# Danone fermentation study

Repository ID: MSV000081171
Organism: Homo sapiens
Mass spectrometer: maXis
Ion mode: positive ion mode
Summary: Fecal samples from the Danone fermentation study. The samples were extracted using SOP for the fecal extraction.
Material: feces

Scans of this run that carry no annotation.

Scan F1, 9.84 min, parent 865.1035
<masses>865.095 863.552 863.365 863.119 862.722 862.613 862.125 861.917 861.606 861.289 861.243 860.919 850.227 842.257 841.572 700.467 699.511 695.524 693.496 677.510 655.922 648.349 583.398 533.229 449.310 447.283 443.330 389.249 365.118 255.163 215.169 157.126 117.092 101.068 87.043 81.032</masses>
<heights>999 230 112 161 150 188 226 114 171 163 184 317 95 142 108 82 106 76 95 80 80 76 82 97 93 78 89 91 129 78 87 131 93 72 131 110</heights>

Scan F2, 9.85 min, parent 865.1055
<masses>865.107 863.132 863.018 862.617 862.370 862.123 861.671 861.592 861.242 860.915 860.614 857.298 857.229 817.557 794.639 677.447 649.127 648.119 593.275 555.382 533.253 471.360 447.317 414.959 369.225 333.200 286.177 253.144 233.172 214.168 206.140 157.122 124.087 117.093 115.075 99.079</masses>
<heights>999 111 53 185 53 257 72 65 137 254 52 52 66 72 68 56 53 49 56 58 58 52 49 59 50 50 50 71 62 53 53 66 49 50 48 63</heights>

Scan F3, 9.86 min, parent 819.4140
<masses>817.657 817.580 817.480 817.212 817.074 816.572 816.061 815.557 815.053 799.408 766.704 755.516 737.450 661.979 656.613 655.602 654.601 653.495 652.507 651.495 650.504 637.585 636.604 618.583 533.843 509.447 337.104 298.280 262.253 255.231 235.162 233.174 175.115 118.087 117.092 101.073</masses>
<heights>116 94 43 56 65 331 391 500 68 36 38 44 38 36 70 135 153 110 459 999 38 79 114 44 38 44 69 63 39 96 36 54 37 39 47 92</heights>

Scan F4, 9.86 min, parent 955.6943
<masses>955.698 938.145 937.656 937.145 936.636 913.636 912.623 911.624 854.593 853.585 796.548 795.542 738.505 737.508 680.459 679.460 622.423 621.421 564.380 563.383 506.342 505.330 503.320 447.294 389.251 331.216 255.156 233.174 203.126 175.132 145.087 117.089 115.074 101.095 99.077 87.044</masses>
<heights>424 150 332 581 547 150 344 352 153 344 324 731 234 815 336 842 153 702 216 629 202 565 153 329 500 195 161 218 228 223 252 332 208 329 157 999</heights>

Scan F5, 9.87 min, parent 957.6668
<masses>957.666 955.709 955.195 954.691 938.135 937.635 937.139 936.639 914.649 913.646 912.626 911.619 854.596 853.583 835.587 795.548 740.521 738.507 737.498 680.459 679.457 621.418 564.373 563.379 505.339 447.295 389.254 175.131 157.120 117.089 115.075 99.079 87.044</masses>
<heights>999 117 150 213 128 103 459 320 94 106 114 135 100 274 89 413 90 128 476 121 395 378 147 295 260 282 244 135 197 121 174 203 595</heights>

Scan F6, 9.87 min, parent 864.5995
<masses>864.600 862.747 862.622 862.121 861.926 861.704 861.590 861.246 860.943 860.911 860.587 860.255 845.240 844.062 828.024 817.564 809.999 699.501 695.570 584.896 577.351 554.387 471.308 447.789 429.279 417.234 416.348 345.203 338.903 255.236 244.161 243.113 157.121 149.097 133.098 81.030</masses>
<heights>999 62 98 127 100 38 105 92 107 116 151 119 44 58 40 48 38 38 39 49 42 38 37 39 82 55 44 47 40 77 67 40 120 51 38 64</heights>

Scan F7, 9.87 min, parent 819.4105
<masses>817.848 817.699 817.617 817.562 817.512 817.078 816.569 816.066 815.689 815.564 783.054 677.496 656.616 655.617 654.601 654.502 653.500 652.501 651.493 637.596 636.597 636.502 618.573 503.290 466.570 428.365 337.101 280.264 263.248 262.256 233.167 227.129 133.089 101.072 99.080 87.046</masses>
<heights>69 112 176 178 90 131 500 572 137 423 76 92 174 268 877 82 80 235 999 260 257 69 123 74 69 88 78 272 78 102 72 72 112 90 102 78</heights>

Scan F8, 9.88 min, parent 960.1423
<masses>960.145 958.323 958.187 957.665 957.164 956.703 956.209 955.703 938.132 937.641 937.132 936.636 911.631 854.591 853.585 796.559 795.537 737.505 679.468 622.419 621.417 563.374 505.332 447.291 389.259 273.187 186.122 175.133 117.091 115.075 99.079 87.044 81.032</masses>
<heights>999 22 503 282 262 33 27 26 16 44 55 63 25 17 52 17 46 44 64 30 45 50 37 36 23 19 35 20 34 27 33 80 18</heights>

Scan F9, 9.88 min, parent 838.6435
<masses>838.638 837.043 836.588 836.083 835.575 783.535 727.484 679.467 678.523 677.501 670.465 612.418 601.450 554.370 505.327 468.824 467.813 467.303 447.286 438.288 418.252 409.259 402.942 380.241 347.180 233.185 186.124 175.137 99.079</masses>
<heights>999 40 61 76 156 39 37 40 83 94 43 95 42 40 53 36 43 36 50 40 41 40 48 40 38 40 47 44 38</heights>

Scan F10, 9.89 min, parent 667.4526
<masses>667.454 665.799 665.490 665.145 663.473 661.915 660.118 651.668 641.425 499.378 447.295 402.946 389.252 385.230 383.397 371.246 365.129 325.200 261.148 247.825 233.177 217.101 186.127</masses>
<heights>999 87 70 62 58 66 68 54 67 76 136 55 58 99 61 61 129 153 62 99 102 70 88</heights>

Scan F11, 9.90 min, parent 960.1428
<masses>960.141 958.189 958.035 957.663 957.554 957.326 957.163 956.708 956.661 956.199 955.670 949.672 938.147 937.635 937.137 936.632 912.644 911.623 853.594 795.542 738.503 737.502 680.460 679.464 621.422 563.375 505.334 447.296 389.248 331.226 244.166 175.129 157.122 117.093 99.080 87.044</masses>
<heights>999 431 31 277 17 17 236 24 19 22 18 22 27 37 66 70 16 20 38 41 28 47 26 40 39 34 47 26 29 20 27 16 21 50 41 104</heights>

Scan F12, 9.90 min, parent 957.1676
<masses>957.167 954.679 953.645 953.183 937.655 937.130 936.648 911.626 854.588 853.589 796.561 795.543 738.492 737.511 680.455 679.465 621.415 564.385 563.373 533.324 505.327 447.293 389.245 331.221 233.172 118.095 117.089 99.080 87.044</masses>
<heights>999 93 120 76 187 283 349 135 106 136 116 270 148 130 111 335 247 80 291 91 92 228 155 77 198 85 246 133 646</heights>
